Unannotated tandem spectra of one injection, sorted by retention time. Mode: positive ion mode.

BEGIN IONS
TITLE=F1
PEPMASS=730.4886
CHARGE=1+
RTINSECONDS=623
74.0971 100
147.1861 13
183.1625 76
185.1599 14
217.0940 17
292.2273 6
303.3173 4
650.4487 4
END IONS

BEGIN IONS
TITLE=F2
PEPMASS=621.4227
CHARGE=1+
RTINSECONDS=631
74.0971 100
127.9422 2
147.1854 9
182.8420 2
183.1625 46
185.1601 12
218.2670 5
303.3184 4
363.3913 2
464.7541 3
558.4284 3
621.4263 7
END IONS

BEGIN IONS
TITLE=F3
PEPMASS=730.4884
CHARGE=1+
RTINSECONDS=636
57.0706 2
74.0970 100
89.0599 3
147.1855 13
183.1624 82
185.1593 16
255.2322 3
292.2274 5
303.3178 3
403.2918 3
END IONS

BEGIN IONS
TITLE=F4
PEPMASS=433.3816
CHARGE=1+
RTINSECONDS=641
57.0706 11
74.0970 100
109.1014 2
154.1226 23
171.1492 11
END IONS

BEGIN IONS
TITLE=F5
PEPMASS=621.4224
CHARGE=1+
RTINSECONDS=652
74.0970 100
147.1856 10
183.1624 55
185.1594 13
END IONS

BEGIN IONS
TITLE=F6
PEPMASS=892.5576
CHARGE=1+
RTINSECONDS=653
74.0971 73
147.1856 13
183.1623 100
185.1598 14
216.8628 9
216.8891 3
292.2282 8
303.3351 3
401.2930 21
403.2908 12
END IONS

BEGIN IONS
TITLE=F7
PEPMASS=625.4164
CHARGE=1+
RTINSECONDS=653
74.0970 100
75.1002 2
147.1858 8
171.0139 4
183.1624 24
185.1593 33
END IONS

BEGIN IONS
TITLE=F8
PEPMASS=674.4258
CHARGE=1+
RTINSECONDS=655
74.0970 100
147.1853 10
183.1624 60
185.1596 13
END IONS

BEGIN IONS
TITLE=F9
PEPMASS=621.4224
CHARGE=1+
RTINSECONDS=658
74.0970 100
147.1856 10
183.1623 55
185.1592 14
END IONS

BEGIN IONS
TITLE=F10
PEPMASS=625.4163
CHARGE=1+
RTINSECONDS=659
74.0970 100
75.1005 3
147.1857 10
171.0142 3
183.1622 24
185.1594 39
303.3083 3
END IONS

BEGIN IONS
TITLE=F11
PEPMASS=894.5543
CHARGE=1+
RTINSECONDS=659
74.0970 83
147.1856 17
183.1623 100
184.1658 5
185.1593 33
292.2287 7
294.2258 7
401.2935 20
403.2926 26
405.2891 5
END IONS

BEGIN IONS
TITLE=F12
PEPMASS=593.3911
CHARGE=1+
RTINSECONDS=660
69.9842 3
74.0971 100
75.1003 3
125.9856 3
133.0664 4
147.1854 6
183.1624 51
183.8848 3
185.1594 12
269.8563 4
279.8165 4
303.3460 7
310.3100 15
533.5934 4
END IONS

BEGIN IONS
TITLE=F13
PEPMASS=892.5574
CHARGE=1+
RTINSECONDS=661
74.0970 72
147.1856 12
183.1623 100
185.1594 12
220.1479 4
292.2268 7
294.2259 3
401.2940 25
403.2910 15
END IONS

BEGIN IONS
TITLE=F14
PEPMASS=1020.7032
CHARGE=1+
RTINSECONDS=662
74.0970 100
184.1655 2
200.1996 2
400.2886 16
473.3763 31
497.8130 2
END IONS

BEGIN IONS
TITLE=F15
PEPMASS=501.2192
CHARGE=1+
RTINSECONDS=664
57.0708 5
59.0517 4
74.0970 100
102.8727 5
125.9084 4
183.1634 4
303.3092 4
319.6996 4
END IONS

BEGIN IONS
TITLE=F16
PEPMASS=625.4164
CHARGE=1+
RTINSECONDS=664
74.0970 100
75.1005 4
147.1856 10
171.0146 4
183.1625 28
185.1593 40
303.3072 3
303.3434 3
END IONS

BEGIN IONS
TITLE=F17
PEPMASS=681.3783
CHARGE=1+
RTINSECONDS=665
74.0970 100
75.1002 4
96.0785 6
132.0553 56
134.0523 23
147.1856 3
183.1617 9
185.1594 6
205.1440 8
207.1415 5
241.1210 5
243.1163 7
303.3380 3
352.1819 3
435.1920 2
END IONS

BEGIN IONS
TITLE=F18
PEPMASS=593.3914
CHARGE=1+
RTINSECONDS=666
57.0706 4
74.0971 100
89.0604 4
139.8219 4
147.1854 11
183.1625 48
185.1597 13
217.2406 25
257.9909 4
303.3184 6
310.3095 17
END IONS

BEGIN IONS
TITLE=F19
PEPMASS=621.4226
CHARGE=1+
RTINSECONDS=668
74.0970 100
147.1857 10
183.1624 52
185.1593 12
END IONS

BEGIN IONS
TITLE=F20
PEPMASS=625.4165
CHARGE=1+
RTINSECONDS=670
74.0970 100
75.1004 3
147.1855 8
154.1224 4
171.0146 2
171.1496 2
183.1623 22
185.1590 32
303.3405 5
END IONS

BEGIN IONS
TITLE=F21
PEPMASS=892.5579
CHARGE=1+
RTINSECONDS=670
74.0970 71
147.1858 13
172.8460 3
183.1622 100
185.1593 12
292.2283 6
294.2267 3
401.2941 18
403.2893 14
END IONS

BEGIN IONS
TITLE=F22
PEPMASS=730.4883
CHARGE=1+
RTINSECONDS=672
74.0970 100
147.1855 14
183.1623 94
185.1592 19
216.9903 3
292.2280 6
294.2240 2
401.2925 3
END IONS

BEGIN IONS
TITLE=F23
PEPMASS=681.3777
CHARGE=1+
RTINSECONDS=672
57.0705 3
74.0970 100
75.1003 5
132.0552 39
134.0523 16
147.1852 2
183.1624 8
185.1586 4
205.1437 7
241.1203 4
243.1171 5
257.7392 2
350.1887 3
352.1844 3
360.1829 2
END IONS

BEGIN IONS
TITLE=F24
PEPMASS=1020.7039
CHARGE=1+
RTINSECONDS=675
74.0970 100
104.1039 2
127.1317 2
218.2729 10
400.2895 15
441.2975 2
473.3770 24
END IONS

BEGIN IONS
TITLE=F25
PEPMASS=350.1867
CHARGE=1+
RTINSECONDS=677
74.0970 100
96.0788 12
132.0553 59
152.1902 3
296.2296 3
END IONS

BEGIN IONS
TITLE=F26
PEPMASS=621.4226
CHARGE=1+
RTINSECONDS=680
74.0970 100
147.1855 10
183.1623 48
185.1593 12
END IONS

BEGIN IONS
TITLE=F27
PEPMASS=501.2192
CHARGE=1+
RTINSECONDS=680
73.0920 5
73.1067 5
74.0970 100
145.8439 5
179.8123 4
217.2645 33
229.2663 5
303.3303 7
END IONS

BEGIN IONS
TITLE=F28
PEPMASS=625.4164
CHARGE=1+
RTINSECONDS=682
57.0708 5
59.0654 4
74.0971 100
75.1005 5
147.1857 4
157.0470 4
171.0147 4
183.1626 18
185.1595 28
303.3243 8
END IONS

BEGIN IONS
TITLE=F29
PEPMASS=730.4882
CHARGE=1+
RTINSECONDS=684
57.0706 2
74.0970 100
147.1852 14
180.8214 2
183.1623 84
185.1596 17
218.8613 3
218.8786 10
228.7555 2
262.1667 2
292.2282 4
294.2247 4
295.1049 2
303.3277 3
363.1970 3
403.2920 3
440.1486 2
END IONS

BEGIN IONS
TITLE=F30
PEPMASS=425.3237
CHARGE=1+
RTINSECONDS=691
74.0970 7
140.1452 5
150.0724 5
157.8359 5
218.2143 25
357.1479 72
425.3237 100
END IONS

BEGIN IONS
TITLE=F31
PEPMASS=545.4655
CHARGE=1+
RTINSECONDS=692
63.9081 2
74.0973 4
80.9489 2
137.1771 2
264.1951 2
291.9008 2
302.9932 2
303.3167 2
303.3495 3
371.1639 11
513.4424 11
545.4689 100
END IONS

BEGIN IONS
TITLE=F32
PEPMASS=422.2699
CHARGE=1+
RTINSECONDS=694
51.0224 5
57.0707 6
69.9577 6
74.0971 100
129.9879 9
217.1019 45
303.3223 12
349.1820 32
400.8622 7
END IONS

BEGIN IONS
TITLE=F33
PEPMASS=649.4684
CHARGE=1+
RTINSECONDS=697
74.0971 15
80.9486 9
142.1594 5
290.2177 5
368.1947 12
371.1652 6
379.6663 5
410.9836 5
472.3756 13
613.4898 8
649.4647 100
END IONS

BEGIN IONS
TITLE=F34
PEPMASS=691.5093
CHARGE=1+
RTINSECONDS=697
57.0706 4
74.0970 100
218.2207 9
303.3257 3
357.1456 21
410.2607 3
514.4407 3
END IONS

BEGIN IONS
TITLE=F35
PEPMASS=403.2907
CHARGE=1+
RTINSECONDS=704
74.0970 100
80.0672 4
80.9483 16
82.9452 11
87.0720 5
183.1623 7
217.1826 17
217.2084 8
303.3337 9
END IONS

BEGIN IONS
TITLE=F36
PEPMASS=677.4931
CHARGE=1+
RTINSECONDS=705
57.0706 5
60.9719 3
74.0970 100
204.1689 3
217.0898 21
235.0371 3
303.3373 4
320.2272 3
342.9454 3
370.2217 3
END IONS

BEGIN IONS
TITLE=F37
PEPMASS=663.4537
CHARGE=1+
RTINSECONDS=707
55.0285 5
57.0706 23
74.0970 12
76.9445 5
80.9481 9
129.9875 7
303.3232 6
310.7849 6
327.0784 44
338.1069 5
383.1407 56
439.2036 76
448.3344 6
495.2658 100
495.5563 5
551.3270 33
603.3463 6
END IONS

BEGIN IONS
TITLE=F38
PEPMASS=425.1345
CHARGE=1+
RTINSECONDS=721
57.9252 2
81.9124 2
216.8695 19
303.3097 3
303.3430 3
310.1047 3
357.0950 3
357.1468 100
398.1709 6
END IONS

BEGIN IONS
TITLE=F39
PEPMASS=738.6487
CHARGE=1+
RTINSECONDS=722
74.0971 9
82.0701 5
82.0747 3
144.8154 3
217.8241 16
294.1943 3
457.3761 65
513.4749 3
738.6483 100
END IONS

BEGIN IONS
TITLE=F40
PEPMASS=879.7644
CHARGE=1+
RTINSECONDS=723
74.0971 3
121.1230 2
303.3213 5
349.3329 3
478.9534 3
598.4910 100
637.0930 3
879.7643 69
END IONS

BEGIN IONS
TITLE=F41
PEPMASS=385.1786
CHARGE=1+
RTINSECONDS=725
60.0869 3
63.0250 3
74.0972 15
109.8456 4
174.0766 4
206.8063 3
385.1795 100
END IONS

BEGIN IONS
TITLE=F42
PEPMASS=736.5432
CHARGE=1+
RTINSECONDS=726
57.0706 11
74.0971 100
312.9467 5
357.1487 7
439.2021 12
495.2656 12
END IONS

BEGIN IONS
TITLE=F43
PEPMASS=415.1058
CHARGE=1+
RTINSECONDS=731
74.0969 3
80.9485 25
82.9457 6
88.0658 3
95.0972 2
303.3320 4
357.1469 100
398.1738 4
END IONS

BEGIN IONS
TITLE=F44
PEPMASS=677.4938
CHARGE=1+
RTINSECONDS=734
74.0971 100
80.9484 4
111.9880 4
134.8554 3
171.1981 4
202.1032 4
217.0684 21
285.9966 5
303.3194 6
357.1474 6
409.1743 5
END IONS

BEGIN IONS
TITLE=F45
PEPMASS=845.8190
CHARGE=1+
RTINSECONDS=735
74.0970 16
75.1001 3
154.1225 3
171.1495 3
198.8932 2
210.1854 100
210.2088 3
217.8495 8
227.2119 29
303.3323 3
474.4299 7
491.4569 8
END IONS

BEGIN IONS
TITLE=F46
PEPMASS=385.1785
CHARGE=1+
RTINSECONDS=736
74.0969 5
82.9454 5
218.0239 16
363.3315 4
385.1796 100
END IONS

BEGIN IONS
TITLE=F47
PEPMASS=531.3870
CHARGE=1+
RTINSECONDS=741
80.9479 6
141.0602 4
217.8482 26
234.9251 4
253.9009 5
303.3380 8
306.2436 5
357.1473 11
374.2844 5
531.3874 100
END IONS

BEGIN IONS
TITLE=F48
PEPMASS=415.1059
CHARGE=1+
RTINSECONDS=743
80.9483 28
82.9456 9
90.9774 5
165.9922 4
218.9189 3
303.3363 4
357.1471 100
405.2378 4
END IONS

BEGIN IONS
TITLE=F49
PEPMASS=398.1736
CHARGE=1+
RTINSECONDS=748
112.1279 6
150.9289 5
218.1582 16
218.1835 15
220.0569 7
292.7080 5
303.3266 10
357.1468 100
END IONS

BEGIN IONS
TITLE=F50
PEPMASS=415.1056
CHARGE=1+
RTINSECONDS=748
80.9483 27
82.9456 13
171.0134 7
171.2108 5
216.8481 26
216.8735 11
260.0647 5
303.3320 12
307.8875 5
357.1468 100
END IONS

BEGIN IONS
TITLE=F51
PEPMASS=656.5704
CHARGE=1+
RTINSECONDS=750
72.9506 4
74.0969 5
90.9770 2
135.1075 2
230.9221 2
273.2771 2
303.3125 6
375.2977 39
457.3767 34
656.5696 100
END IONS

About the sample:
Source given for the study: environmental samples
Mass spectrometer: Q Exactive HF
Preparation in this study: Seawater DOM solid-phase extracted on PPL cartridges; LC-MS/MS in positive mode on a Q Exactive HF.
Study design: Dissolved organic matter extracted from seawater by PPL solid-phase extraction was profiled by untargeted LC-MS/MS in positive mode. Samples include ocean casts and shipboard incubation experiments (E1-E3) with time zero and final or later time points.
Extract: PPL solid-phase extraction
Method: LC-MS/MS positive mode, Q Exactive HF
Setting: incubation experiment E2
Material: seawater dissolved organic matter
Study: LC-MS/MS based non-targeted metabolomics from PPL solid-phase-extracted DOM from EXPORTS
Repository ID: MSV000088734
